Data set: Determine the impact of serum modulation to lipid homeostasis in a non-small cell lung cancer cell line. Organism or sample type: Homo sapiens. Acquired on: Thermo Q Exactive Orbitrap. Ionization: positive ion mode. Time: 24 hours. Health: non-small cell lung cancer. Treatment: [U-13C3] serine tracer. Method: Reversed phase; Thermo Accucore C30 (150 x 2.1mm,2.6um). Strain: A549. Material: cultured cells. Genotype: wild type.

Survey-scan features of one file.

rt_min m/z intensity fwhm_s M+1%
18.71 816.627 2.1e5 11 -
18.71 1378.326 1.8e5 6 -
18.71 808.518 1.5e5 5 -
18.71 503.107 1.1e5 3 -
18.72 696.650 7.2e5 7 50
18.72 605.551 6.5e5 9 46
18.72 813.520 2.6e5 10 -
18.72 808.513 2.1e5 6 -
18.72 924.269 1.4e5 16 -
18.72 851.251 1.2e5 9 -
18.73 542.542 7.1e5 5 31
18.73 570.508 1.7e5 5 -
18.73 848.631 1.5e5 9 -
18.73 700.573 1.1e5 9 -
18.74 764.559 5.6e5 10 63
18.74 521.504 5.5e5 22 38
18.74 704.577 1.8e5 26 -
18.74 597.525 1.7e5 9 -
18.74 512.379 1.0e5 10 -
18.74 588.315 9.0e4 5 -
18.75 734.596 6.7e5 9 -
18.75 540.535 5.9e5 6 56
18.75 739.627 5.1e5 8 29
18.75 828.641 4.3e5 7 -
18.75 1041.335 4.0e5 5 80
18.75 809.623 1.9e5 21 -
18.75 600.468 1.3e5 13 -
18.75 497.259 1.1e5 9 -
18.75 359.028 9.1e4 4 -
18.76 1040.334 3.3e5 6 -
18.76 815.552 2.6e5 18 -
18.76 721.583 1.2e5 3 -
18.76 419.315 1.2e5 24 -
18.76 847.601 1.2e5 4 -
18.76 1006.652 1.1e5 5 -
18.76 1146.326 9.3e4 7 -
18.77 812.517 4.4e5 11 -
18.77 816.550 2.5e5 10 -
18.77 792.564 2.5e5 7 -
18.77 269.153 1.1e5 25 -
18.78 808.619 3.0e5 25 -
18.78 712.607 1.7e5 8 -
18.78 690.544 1.5e5 18 -
18.78 614.178 1.5e5 21 -
18.78 906.671 1.4e5 9 -
18.78 850.554 1.4e5 9 -
18.78 778.614 1.3e5 12 -
18.78 443.340 1.1e5 15 -
18.78 696.686 1.1e5 7 -
18.79 851.630 4.9e5 10 44
18.79 717.564 2.0e5 13 -
18.79 846.597 1.4e5 8 -
18.80 755.606 1.4e5 9 -
18.80 784.644 1.1e5 4 -
18.81 876.569 1.5e5 10 -
18.81 708.546 1.3e5 8 -
18.81 1147.327 1.3e5 9 -
18.81 759.638 1.0e5 3 -
18.81 1314.315 9.3e4 4 -
18.81 275.258 8.8e4 3 -
18.82 332.320 5.7e5 5 -
18.82 288.258 4.0e5 5 -
18.82 596.469 3.0e5 5 29
18.82 784.613 2.0e5 9 -
18.82 805.359 1.6e5 6 -
18.82 596.525 1.3e5 11 -
18.82 299.200 1.0e5 6 -
18.82 1356.326 1.0e5 6 -
18.82 1100.273 9.9e4 5 -
18.82 358.367 8.6e4 5 -
18.83 708.511 2.9e5 25 -
18.83 704.522 1.0e5 4 -
18.84 788.516 2.4e5 7 -
18.84 282.279 1.1e5 5 -
18.84 209.081 1.0e5 8 -
18.85 1058.274 5.3e5 9 53
18.85 1056.275 4.7e5 10 102
18.85 840.588 1.7e5 9 -
18.85 559.517 1.6e5 6 -
18.85 867.544 1.2e5 10 -
18.85 591.534 1.1e5 5 -
18.85 848.613 2.6e5 8 70
18.85 582.593 1.1e5 7 -
18.85 866.541 9.1e4 6 -
18.86 771.638 1.6e5 4 -
18.86 629.551 1.3e5 7 -
18.86 310.143 8.7e4 3 -
18.87 686.556 2.2e5 16 49
18.87 876.648 1.7e5 21 -
18.87 844.622 1.5e5 16 60
18.87 604.349 1.1e5 4 -
18.87 391.284 1.1e5 5 -
18.87 721.595 1.0e5 2 -
18.87 290.159 8.7e4 4 -
18.87 465.216 8.5e4 4 -
18.88 748.527 7.1e5 7 49
18.88 796.523 1.6e5 10 -
18.88 611.539 1.6e5 9 -
18.89 698.360 1.2e5 7 -
18.89 772.641 1.2e5 4 -
18.89 608.525 1.1e5 7 -
18.89 840.525 1.1e5 5 -
18.89 554.372 1.0e5 6 -
18.90 663.496 6.4e5 6 42
18.90 560.471 5.0e5 9 40
18.90 585.523 2.1e5 5 -
18.90 802.575 1.5e5 7 -
18.90 373.098 1.4e5 27 -
18.90 835.667 1.3e5 5 -
18.90 223.096 1.2e5 17 -
18.90 341.305 9.3e4 9 -
18.91 641.514 1.8e5 6 -
18.91 884.613 1.6e5 9 -
18.91 771.512 1.0e5 3 -
18.91 556.297 9.4e4 9 -
18.92 553.368 3.6e5 8 -
18.92 689.512 3.6e5 6 -
18.92 784.572 3.2e5 13 -
18.92 746.626 1.8e5 5 51
18.92 679.469 1.6e5 6 -
18.92 645.273 9.9e4 10 -
18.93 540.534 3.4e5 5 32
18.93 635.539 2.5e5 6 51
18.93 534.435 2.3e5 11 -
18.93 824.643 1.8e5 7 -
18.93 799.631 1.5e5 7 -
18.93 852.250 1.1e5 5 -
18.93 778.231 1.1e5 5 -
18.93 269.190 1.0e5 6 -
18.93 250.038 9.2e4 5 -
18.94 721.582 6.5e5 5 -
18.94 440.322 3.4e5 272 -
18.94 820.522 3.1e5 6 57
18.94 765.213 2.2e5 6 -
18.94 741.197 1.5e5 5 -
18.94 356.069 1.4e5 35 -
18.94 722.703 1.3e5 8 -
18.94 705.486 1.2e5 3 -
18.94 430.088 9.4e4 11 -
18.95 850.631 4.2e5 30 -
18.95 1263.829 1.4e5 6 97
18.95 756.532 1.4e5 5 -
18.95 742.196 1.4e5 5 -
18.95 401.075 1.3e5 5 -
18.95 881.559 1.2e5 3 -
18.95 385.273 9.8e4 3 -
18.95 854.541 9.6e4 5 -
18.96 996.307 2.7e5 5 95
18.96 786.251 2.7e5 7 60
18.96 415.036 1.8e5 10 -
18.96 685.436 1.6e5 19 -
18.96 850.572 1.5e5 13 -
18.96 727.164 1.4e5 3 -
18.96 934.638 1.1e5 2 -
18.96 848.630 1.0e5 14 -
18.96 505.104 1.0e5 6 -
18.97 860.614 5.2e5 11 55
18.97 503.107 3.9e5 9 -
18.97 725.162 2.4e5 6 -
18.97 864.569 1.6e5 6 -
18.97 359.028 1.6e5 10 -
18.97 588.353 9.6e4 7 -
18.97 450.233 9.4e4 11 -
18.97 322.186 8.9e4 3 -
18.98 773.615 5.0e5 5 -
18.98 820.585 4.0e5 6 65
18.98 726.163 1.9e5 7 -
18.98 692.692 1.8e5 10 67
18.98 341.100 1.3e5 35 -
18.98 235.119 1.1e5 10 -
18.98 452.249 9.3e4 5 -
18.99 747.573 2.7e5 3 -
18.99 708.545 1.6e5 7 -
18.99 842.601 1.5e5 18 -
18.99 326.129 1.2e5 17 -
18.99 333.299 1.2e5 18 -
18.99 403.232 1.1e5 11 -
18.99 285.009 9.1e4 3 -
19.00 797.652 5.6e5 10 48
19.00 596.566 3.7e5 6 -
19.00 798.588 3.7e5 11 -
19.00 780.552 2.6e5 9 61
19.00 730.532 1.6e5 41 -
19.00 496.275 1.1e5 10 -
19.00 241.101 1.0e5 23 -
19.00 357.066 1.0e5 9 -
19.00 343.105 9.7e4 7 -
19.00 846.599 9.3e4 7 -
19.01 763.416 1.4e5 13 -
19.01 924.270 1.0e5 7 -
19.01 360.362 8.8e4 4 -
19.02 754.576 4.2e5 4 -
19.02 1197.630 2.3e5 6 -
19.02 360.323 1.7e5 21 -
19.02 698.510 1.3e5 5 -
19.02 816.552 1.2e5 5 -
19.02 369.351 1.1e5 6 -
19.03 754.535 4.0e5 7 54
19.03 792.550 3.2e5 6 -
19.03 299.200 1.5e5 25 -
